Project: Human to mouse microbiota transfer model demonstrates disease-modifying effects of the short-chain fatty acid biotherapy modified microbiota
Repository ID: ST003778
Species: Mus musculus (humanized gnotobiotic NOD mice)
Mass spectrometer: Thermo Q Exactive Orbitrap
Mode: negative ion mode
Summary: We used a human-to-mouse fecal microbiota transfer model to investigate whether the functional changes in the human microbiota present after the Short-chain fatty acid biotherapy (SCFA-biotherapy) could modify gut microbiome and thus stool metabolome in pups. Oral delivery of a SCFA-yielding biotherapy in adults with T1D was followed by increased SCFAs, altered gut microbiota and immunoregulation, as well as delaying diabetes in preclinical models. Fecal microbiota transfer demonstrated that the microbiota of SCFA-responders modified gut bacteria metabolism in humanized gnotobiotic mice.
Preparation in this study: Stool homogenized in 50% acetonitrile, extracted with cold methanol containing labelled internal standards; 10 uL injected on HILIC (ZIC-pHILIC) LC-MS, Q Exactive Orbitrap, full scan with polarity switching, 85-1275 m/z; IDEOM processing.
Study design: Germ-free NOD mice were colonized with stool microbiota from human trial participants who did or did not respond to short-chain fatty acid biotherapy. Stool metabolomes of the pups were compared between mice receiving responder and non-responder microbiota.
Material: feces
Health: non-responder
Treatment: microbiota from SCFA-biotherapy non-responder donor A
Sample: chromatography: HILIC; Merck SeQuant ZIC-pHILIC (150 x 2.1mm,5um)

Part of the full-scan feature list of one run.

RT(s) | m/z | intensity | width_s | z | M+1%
474 | 233.045 | 5.9e5 | 6 | - | -
474 | 451.328 | 5.2e5 | 53 | - | -
474 | 394.151 | 4.4e5 | 8 | - | -
475 | 129.056 | 2.7e6 | 14 | - | -
475 | 288.059 | 2.5e6 | 23 | - | -
475 | 267.146 | 1.2e6 | 19 | - | -
475 | 329.183 | 1.2e6 | 34 | - | -
475 | 247.028 | 6.2e5 | 41 | - | -
475 | 307.103 | 6.0e5 | 7 | - | -
475 | 240.099 | 5.3e5 | 9 | - | -
475 | 435.177 | 5.2e5 | 11 | - | -
475 | 555.142 | 5.0e5 | 9 | - | -
475 | 298.076 | 4.7e5 | 11 | - | -
476 | 165.070 | 1.5e6 | 11 | - | -
477 | 397.172 | 1.1e6 | 18 | - | -
477 | 234.088 | 1.1e6 | 20 | - | -
477 | 321.061 | 9.2e5 | 12 | - | -
477 | 202.596 | 8.5e5 | 19 | - | -
477 | 151.007 | 7.2e5 | 8 | - | -
477 | 203.036 | 7.0e5 | 12 | - | -
477 | 187.038 | 5.8e5 | 4 | - | -
477 | 430.135 | 5.5e5 | 10 | - | -
477 | 287.040 | 4.9e5 | 10 | - | -
477 | 215.067 | 4.7e5 | 8 | - | -
477 | 299.093 | 4.2e5 | 14 | - | -
477 | 316.140 | 4.1e5 | 6 | - | -
478 | 253.108 | 8.8e5 | 16 | - | -
478 | 201.023 | 7.2e5 | 9 | - | -
478 | 450.140 | 5.1e5 | 20 | - | -
478 | 323.162 | 5.0e5 | 7 | - | -
478 | 309.062 | 4.5e5 | 11 | - | -
479 | 318.110 | 1.8e6 | 15 | - | -
479 | 178.596 | 8.3e5 | 21 | - | -
479 | 227.076 | 7.8e5 | 19 | - | -
479 | 139.004 | 7.0e5 | 39 | - | -
479 | 434.109 | 6.3e5 | 12 | - | -
479 | 169.098 | 5.3e5 | 6 | - | -
479 | 358.150 | 5.3e5 | 6 | - | -
479 | 317.034 | 4.7e5 | 17 | - | -
480 | 554.140 | 1.9e6 | 16 | - | -
480 | 358.198 | 1.3e6 | 40 | - | -
480 | 266.090 | 1.1e6 | 10 | - | -
480 | 333.120 | 1.0e6 | 13 | - | -
480 | 123.902 | 7.6e5 | 55 | - | -
480 | 324.080 | 6.9e5 | 18 | - | -
480 | 269.098 | 6.5e5 | 14 | - | -
480 | 187.080 | 5.6e5 | 34 | - | -
480 | 351.108 | 5.4e5 | 20 | - | -
480 | 200.065 | 4.9e5 | 5 | - | -
480 | 276.088 | 4.8e5 | 6 | - | -
480 | 461.108 | 4.8e5 | 8 | - | -
480 | 268.119 | 4.2e5 | 16 | - | -
480 | 320.133 | 4.2e5 | 10 | - | -
481 | 254.115 | 6.1e5 | 28 | - | -
481 | 359.193 | 5.7e5 | 10 | - | -
481 | 256.236 | 5.6e5 | 9 | - | -
481 | 183.030 | 2.1e6 | 14 | - | -
481 | 316.083 | 1.8e6 | 15 | - | -
481 | 280.095 | 7.2e5 | 11 | - | -
481 | 125.900 | 6.2e5 | 72 | - | -
481 | 337.140 | 5.6e5 | 97 | - | -
481 | 207.087 | 5.5e5 | 7 | - | -
481 | 174.097 | 5.3e5 | 18 | - | -
481 | 303.145 | 4.7e5 | 10 | - | -
481 | 333.192 | 4.7e5 | 6 | - | -
482 | 221.013 | 1.5e6 | 13 | - | -
482 | 193.098 | 1.1e6 | 15 | - | -
482 | 393.186 | 7.8e5 | 61 | - | -
482 | 191.036 | 5.3e5 | 5 | - | -
482 | 370.115 | 4.9e5 | 7 | - | -
482 | 372.129 | 4.7e5 | 21 | - | -
482 | 197.082 | 4.2e5 | 9 | - | -
482 | 292.118 | 4.0e5 | 6 | - | -
483 | 238.035 | 2.0e6 | 14 | - | -
483 | 131.037 | 5.7e5 | 7 | - | -
483 | 103.040 | 4.5e5 | 5 | - | -
483 | 404.177 | 4.5e5 | 9 | - | -
484 | 212.033 | 1.4e6 | 10 | - | -
484 | 293.151 | 6.9e5 | 19 | - | -
484 | 513.329 | 5.5e5 | 23 | - | -
484 | 282.029 | 5.2e5 | 9 | - | -
484 | 279.087 | 5.2e5 | 15 | - | -
484 | 385.143 | 5.2e5 | 5 | - | -
484 | 332.044 | 4.6e5 | 8 | - | -
485 | 272.076 | 2.4e6 | 16 | - | -
485 | 288.156 | 2.1e6 | 40 | - | -
485 | 229.091 | 8.1e5 | 20 | - | -
485 | 195.077 | 4.9e5 | 14 | - | -
485 | 221.103 | 4.1e5 | 32 | - | -
485 | 195.588 | 3.8e5 | 12 | - | -
486 | 613.389 | 2.4e6 | 24 | 1 | 48
486 | 144.045 | 2.0e6 | 14 | - | -
486 | 190.033 | 1.5e6 | 14 | - | -
486 | 190.037 | 1.3e6 | 6 | - | -
486 | 403.124 | 9.9e5 | 34 | - | -
486 | 255.070 | 7.9e5 | 17 | - | -
486 | 263.023 | 7.2e5 | 18 | - | -
486 | 282.252 | 6.1e5 | 79 | - | -
486 | 117.019 | 5.3e5 | 12 | - | -
486 | 281.033 | 4.5e5 | 7 | - | -
487 | 111.020 | 3.2e6 | 12 | - | -
487 | 227.067 | 1.2e6 | 21 | - | -
487 | 190.018 | 1.1e6 | 8 | - | -
487 | 675.388 | 9.1e5 | 23 | - | -
487 | 563.160 | 9.0e5 | 20 | - | -
487 | 226.108 | 7.6e5 | 13 | - | -
487 | 193.017 | 5.7e5 | 6 | - | -
487 | 521.129 | 4.2e5 | 7 | - | -
487 | 303.088 | 4.0e5 | 11 | - | -
488 | 199.072 | 1.7e6 | 39 | - | -
488 | 285.129 | 1.2e6 | 22 | - | -
488 | 210.088 | 1.2e6 | 15 | - | -
488 | 637.308 | 6.4e5 | 24 | - | -
488 | 130.087 | 5.5e5 | 18 | - | -
488 | 303.109 | 5.3e5 | 15 | - | -
488 | 239.092 | 5.1e5 | 27 | - | -
489 | 226.091 | 2.0e6 | 35 | - | -
489 | 174.077 | 1.3e6 | 28 | - | -
489 | 311.104 | 1.2e6 | 21 | - | -
489 | 239.104 | 9.4e5 | 39 | - | -
489 | 237.124 | 8.3e5 | 24 | - | -
489 | 363.572 | 8.2e5 | 10 | - | -
489 | 218.075 | 7.2e5 | 12 | - | -
489 | 181.062 | 6.8e5 | 12 | - | -
489 | 152.986 | 6.4e5 | 9 | - | -
489 | 262.084 | 6.3e5 | 15 | - | -
489 | 364.163 | 6.1e5 | 18 | - | -
489 | 267.099 | 5.4e5 | 23 | - | -
489 | 433.161 | 4.8e5 | 10 | - | -
489 | 359.146 | 3.4e5 | 7 | - | -
490 | 219.079 | 1.7e6 | 35 | - | -
490 | 251.023 | 1.2e6 | 21 | - | -
490 | 245.013 | 9.7e5 | 15 | - | -
490 | 177.040 | 7.4e5 | 14 | - | -
490 | 375.156 | 5.4e5 | 10 | - | -
490 | 219.051 | 4.9e5 | 11 | - | -
490 | 248.057 | 4.4e5 | 4 | - | -
490 | 233.139 | 4.1e5 | 8 | - | -
490 | 214.081 | 3.5e5 | 7 | - | -
491 | 175.025 | 3.3e6 | 14 | - | -
491 | 162.056 | 2.0e6 | 13 | - | -
491 | 381.192 | 9.4e5 | 31 | - | -
491 | 248.093 | 8.7e5 | 21 | - | -
491 | 318.167 | 7.9e5 | 31 | - | -
491 | 211.098 | 6.2e5 | 14 | - | -
491 | 207.039 | 6.2e5 | 9 | - | -
491 | 118.981 | 5.6e5 | 10 | - | -
491 | 439.171 | 4.7e5 | 7 | - | -
491 | 269.102 | 3.6e5 | 10 | - | -
491 | 114.069 | 1.6e6 | 17 | - | -
491 | 232.047 | 8.9e5 | 16 | - | -
491 | 188.064 | 5.4e5 | 9 | - | -
491 | 302.034 | 4.1e5 | 9 | - | -
492 | 174.049 | 1.0e6 | 34 | - | -
492 | 222.125 | 1.0e6 | 22 | - | -
492 | 109.029 | 7.5e5 | 21 | - | -
493 | 301.092 | 2.2e6 | 30 | - | -
493 | 405.250 | 1.4e6 | 31 | - | -
493 | 278.115 | 1.1e6 | 32 | - | -
493 | 331.083 | 8.8e5 | 20 | - | -
493 | 205.035 | 7.7e5 | 16 | - | -
493 | 353.135 | 5.9e5 | 9 | - | -
493 | 229.090 | 5.6e5 | 7 | - | -
493 | 321.145 | 5.4e5 | 16 | - | -
493 | 240.099 | 3.5e5 | 9 | - | -
494 | 229.144 | 3.0e6 | 45 | - | -
494 | 211.028 | 1.3e6 | 14 | - | -
494 | 728.151 | 6.6e5 | 17 | - | -
494 | 135.045 | 5.8e5 | 21 | - | -
494 | 392.120 | 5.1e5 | 13 | - | -
494 | 201.113 | 4.0e5 | 5 | - | -
494 | 247.071 | 3.9e5 | 5 | - | -
495 | 161.031 | 1.6e6 | 18 | - | -
495 | 152.072 | 7.6e5 | 17 | - | -
495 | 333.156 | 5.0e5 | 13 | - | -
496 | 285.055 | 3.3e6 | 14 | - | -
496 | 134.047 | 2.5e6 | 16 | - | -
496 | 218.122 | 1.2e6 | 25 | - | -
496 | 149.072 | 5.7e5 | 14 | - | -
497 | 205.017 | 7.9e5 | 13 | - | -
497 | 267.018 | 7.3e5 | 24 | - | -
497 | 168.030 | 5.4e5 | 28 | - | -
497 | 177.067 | 4.7e5 | 5 | - | -
497 | 265.037 | 4.4e5 | 6 | - | -
498 | 202.072 | 3.0e6 | 67 | - | -
498 | 145.014 | 3.0e6 | 13 | - | -
498 | 333.134 | 3.0e6 | 18 | 1 | 27
498 | 115.040 | 1.7e6 | 30 | - | -
498 | 504.294 | 6.2e5 | 22 | - | -
498 | 253.119 | 5.5e5 | 17 | - | -
498 | 218.013 | 5.3e5 | 11 | - | -
498 | 368.100 | 4.7e5 | 12 | - | -
498 | 239.067 | 3.9e5 | 11 | - | -
498 | 226.082 | 3.5e5 | 7 | - | -
499 | 167.035 | 1.5e6 | 19 | - | -
499 | 161.034 | 1.0e6 | 6 | - | -
499 | 181.098 | 8.0e5 | 29 | - | -
499 | 185.082 | 7.0e5 | 48 | - | -
499 | 350.184 | 6.9e5 | 12 | - | -
499 | 398.144 | 5.6e5 | 9 | - | -
499 | 237.077 | 4.7e5 | 14 | - | -
499 | 178.595 | 4.6e5 | 19 | - | -
499 | 235.061 | 4.0e5 | 14 | - | -
500 | 161.023 | 1.4e6 | 11 | - | -
500 | 161.064 | 1.3e6 | 10 | - | -
500 | 163.007 | 8.4e5 | 14 | - | -
500 | 377.156 | 6.6e5 | 21 | - | -
500 | 286.058 | 5.8e5 | 14 | - | -
500 | 130.087 | 4.3e5 | 34 | - | -
500 | 349.161 | 4.2e5 | 7 | - | -
501 | 276.110 | 1.6e6 | 18 | - | -
501 | 288.081 | 1.5e6 | 19 | - | -
501 | 126.067 | 1.1e6 | 10 | - | -
501 | 503.249 | 7.8e5 | 28 | - | -
501 | 274.129 | 3.8e5 | 12 | - | -
501 | 185.603 | 1.0e6 | 12 | - | -
501 | 356.134 | 6.9e5 | 15 | - | -
501 | 226.018 | 6.2e5 | 12 | - | -
501 | 339.156 | 4.1e5 | 17 | - | -
501 | 334.093 | 3.9e5 | 12 | - | -
501 | 219.124 | 3.5e5 | 8 | - | -
501 | 214.081 | 3.5e5 | 9 | - | -
502 | 204.067 | 2.3e6 | 14 | - | -
502 | 345.178 | 8.8e5 | 73 | - | -
502 | 347.127 | 5.0e5 | 7 | - | -
502 | 421.130 | 5.0e5 | 9 | - | -
502 | 195.077 | 4.0e5 | 6 | - | -
503 | 372.214 | 1.5e6 | 19 | - | -
503 | 399.272 | 1.3e6 | 37 | - | -
503 | 161.027 | 1.0e6 | 7 | - | -
503 | 300.072 | 1.0e6 | 33 | - | -
503 | 378.179 | 5.7e5 | 14 | - | -
503 | 223.072 | 5.6e5 | 19 | - | -
503 | 259.149 | 4.7e5 | 27 | - | -
503 | 282.062 | 4.2e5 | 5 | - | -
504 | 359.098 | 2.5e6 | 27 | - | -
504 | 163.050 | 2.5e6 | 17 | - | -
504 | 197.057 | 6.2e5 | 26 | - | -
504 | 152.035 | 6.0e5 | 19 | - | -
504 | 166.053 | 5.4e5 | 38 | - | -
504 | 350.072 | 5.1e5 | 13 | - | -
504 | 269.045 | 4.8e5 | 54 | - | -
504 | 389.108 | 4.7e5 | 20 | - | -
504 | 218.075 | 4.0e5 | 13 | - | -
505 | 161.057 | 1.8e6 | 16 | - | -
505 | 379.175 | 9.7e5 | 24 | - | -
505 | 207.041 | 7.8e5 | 17 | - | -
505 | 224.067 | 6.9e5 | 24 | - | -
505 | 281.126 | 6.8e5 | 24 | - | -
505 | 349.161 | 5.6e5 | 25 | - | -
505 | 398.144 | 5.4e5 | 69 | - | -
505 | 197.082 | 5.0e5 | 14 | - | -
505 | 327.072 | 4.7e5 | 37 | - | -
505 | 225.007 | 4.3e5 | 12 | - | -
505 | 303.108 | 4.3e5 | 15 | - | -
505 | 492.245 | 4.1e5 | 11 | - | -
505 | 358.151 | 4.0e5 | 11 | - | -
505 | 220.083 | 3.9e5 | 11 | - | -
505 | 429.235 | 3.8e5 | 9 | - | -
506 | 141.019 | 9.3e5 | 16 | - | -
506 | 276.074 | 6.6e5 | 20 | - | -
506 | 241.035 | 4.8e5 | 16 | - | -
506 | 333.191 | 4.8e5 | 20 | - | -
506 | 280.105 | 3.5e5 | 15 | - | -
507 | 276.145 | 7.0e5 | 41 | - | -
507 | 343.130 | 6.4e5 | 24 | - | -
507 | 191.083 | 5.5e5 | 16 | - | -
507 | 309.146 | 5.1e5 | 30 | - | -
507 | 287.125 | 5.0e5 | 16 | - | -
507 | 325.141 | 4.4e5 | 22 | - | -
507 | 353.135 | 4.4e5 | 9 | - | -
507 | 113.036 | 4.2e5 | 14 | - | -
507 | 256.119 | 3.5e5 | 10 | - | -
508 | 103.040 | 1.4e6 | 21 | - | -
508 | 491.744 | 7.6e5 | 18 | - | -
508 | 272.061 | 5.5e5 | 42 | - | -
508 | 342.091 | 5.5e5 | 34 | - | -
509 | 399.101 | 1.6e6 | 13 | - | -
509 | 233.012 | 6.5e5 | 17 | - | -
509 | 341.146 | 5.4e5 | 10 | - | -
509 | 191.092 | 5.4e5 | 27 | - | -
509 | 297.110 | 4.8e5 | 12 | - | -
509 | 323.124 | 4.6e5 | 10 | - | -
509 | 245.103 | 4.2e5 | 22 | - | -
509 | 113.061 | 4.1e5 | 9 | - | -
509 | 309.110 | 3.8e5 | 9 | - | -
510 | 216.051 | 2.3e6 | 18 | - | -
510 | 322.142 | 1.2e6 | 82 | - | -
510 | 255.071 | 8.7e5 | 23 | - | -
510 | 290.103 | 4.7e5 | 7 | - | -
510 | 281.033 | 4.2e5 | 15 | - | -
510 | 519.135 | 4.1e5 | 5 | - | -
510 | 225.041 | 3.7e5 | 9 | - | -
510 | 125.061 | 3.6e5 | 16 | - | -
510 | 369.118 | 6.0e5 | 25 | - | -
510 | 327.107 | 3.8e5 | 7 | - | -
511 | 385.113 | 3.1e6 | 25 | 1 | 22
511 | 183.030 | 2.1e6 | 23 | - | -
511 | 348.118 | 1.3e6 | 28 | - | -
511 | 158.046 | 1.0e6 | 32 | - | -
511 | 372.269 | 7.6e5 | 37 | - | -
511 | 282.146 | 5.7e5 | 24 | - | -
511 | 699.403 | 4.5e5 | 9 | - | -
511 | 220.073 | 4.0e5 | 11 | - | -
512 | 155.071 | 1.4e6 | 36 | - | -
512 | 201.088 | 4.9e5 | 35 | - | -
512 | 184.025 | 4.1e5 | 8 | - | -
512 | 303.144 | 3.8e5 | 5 | - | -
512 | 449.107 | 3.6e5 | 8 | - | -
512 | 271.130 | 3.6e5 | 7 | - | -
513 | 217.083 | 2.3e6 | 14 | - | -
513 | 315.168 | 9.0e5 | 40 | - | -
513 | 136.991 | 6.9e5 | 13 | - | -
513 | 108.045 | 5.3e5 | 20 | - | -
513 | 454.135 | 3.5e5 | 7 | - | -
514 | 114.056 | 2.4e6 | 16 | - | -
514 | 248.078 | 7.0e5 | 21 | - | -
514 | 244.046 | 6.5e5 | 16 | - | -
514 | 207.066 | 5.7e5 | 16 | - | -
514 | 220.028 | 5.1e5 | 14 | - | -
514 | 356.094 | 5.0e5 | 17 | - | -
514 | 359.193 | 4.6e5 | 33 | - | -
514 | 204.059 | 4.5e5 | 30 | - | -
514 | 239.067 | 3.8e5 | 16 | - | -
514 | 248.103 | 3.8e5 | 13 | - | -
515 | 129.019 | 7.6e5 | 42 | - | -
515 | 386.146 | 6.4e5 | 47 | - | -
515 | 178.051 | 5.0e5 | 28 | - | -
515 | 210.041 | 4.5e5 | 14 | - | -
515 | 292.141 | 4.4e5 | 7 | - | -
515 | 267.087 | 3.8e5 | 9 | - | -
516 | 317.114 | 1.1e6 | 27 | - | -
516 | 248.114 | 5.7e5 | 37 | - | -
516 | 253.083 | 5.0e5 | 22 | - | -
516 | 267.124 | 4.9e5 | 68 | - | -
516 | 112.040 | 4.4e5 | 21 | - | -
516 | 237.124 | 4.1e5 | 12 | - | -
516 | 436.124 | 3.6e5 | 6 | - | -
517 | 212.093 | 3.2e6 | 22 | 1 | 9
517 | 221.012 | 1.9e6 | 14 | - | -
517 | 173.053 | 1.7e6 | 16 | 2 | 30
517 | 172.033 | 1.1e6 | 14 | - | -
517 | 163.040 | 8.2e5 | 14 | - | -
517 | 333.109 | 5.4e5 | 13 | - | -
517 | 178.595 | 4.9e5 | 32 | - | -
517 | 256.236 | 4.8e5 | 110 | - | -
517 | 219.007 | 4.6e5 | 12 | - | -
517 | 518.183 | 3.5e5 | 9 | - | -
518 | 111.020 | 2.4e6 | 12 | - | -
518 | 206.997 | 1.9e6 | 14 | - | -
518 | 132.067 | 1.5e6 | 13 | - | -
518 | 385.143 | 1.4e6 | 17 | - | -
518 | 262.119 | 1.2e6 | 24 | - | -
518 | 111.009 | 5.5e5 | 28 | - | -
518 | 336.168 | 4.6e5 | 8 | - | -
519 | 333.029 | 1.0e6 | 19 | - | -
519 | 129.056 | 9.6e5 | 24 | - | -
519 | 334.114 | 5.3e5 | 40 | - | -
519 | 244.072 | 4.9e5 | 17 | - | -
519 | 156.030 | 4.5e5 | 13 | - | -
519 | 217.035 | 4.3e5 | 13 | - | -
520 | 299.125 | 1.1e6 | 30 | - | -
520 | 280.236 | 8.6e5 | 88 | - | -
520 | 290.067 | 7.0e5 | 16 | - | -
520 | 219.107 | 6.1e5 | 34 | - | -
520 | 410.146 | 5.7e5 | 43 | - | -
520 | 291.072 | 4.8e5 | 32 | - | -
520 | 164.072 | 4.7e5 | 35 | - | -
520 | 468.150 | 4.4e5 | 9 | - | -
520 | 288.056 | 4.1e5 | 13 | - | -
520 | 157.087 | 1.1e6 | 38 | - | -
520 | 375.129 | 5.5e5 | 20 | - | -
520 | 367.151 | 5.4e5 | 22 | - | -
520 | 188.112 | 3.9e5 | 7 | - | -
520 | 227.093 | 3.7e5 | 41 | - | -
521 | 401.107 | 9.4e5 | 44 | - | -
521 | 235.072 | 5.5e5 | 12 | - | -
521 | 277.217 | 5.1e5 | 39 | - | -
521 | 296.077 | 4.1e5 | 15 | - | -
521 | 398.109 | 3.7e5 | 12 | - | -
522 | 165.042 | 3.0e6 | 14 | - | -
522 | 287.093 | 2.7e6 | 15 | - | -
522 | 218.067 | 1.4e6 | 14 | - | -
522 | 261.062 | 1.2e6 | 40 | - | -
522 | 198.041 | 8.4e5 | 37 | - | -
522 | 247.040 | 4.4e5 | 5 | - | -
522 | 376.103 | 4.3e5 | 6 | - | -
522 | 201.067 | 4.3e5 | 24 | - | -
522 | 278.102 | 4.1e5 | 28 | - | -
522 | 240.099 | 4.0e5 | 20 | - | -
523 | 191.002 | 2.6e6 | 12 | - | -
523 | 212.104 | 6.1e5 | 24 | - | -
523 | 285.133 | 5.5e5 | 27 | - | -
523 | 353.135 | 5.4e5 | 9 | - | -
523 | 140.035 | 5.3e5 | 42 | - | -
523 | 221.057 | 4.1e5 | 12 | - | -
524 | 142.051 | 1.5e6 | 68 | - | -
524 | 162.077 | 1.5e6 | 13 | - | -
524 | 219.088 | 9.8e5 | 40 | - | -
524 | 202.044 | 6.6e5 | 34 | - | -
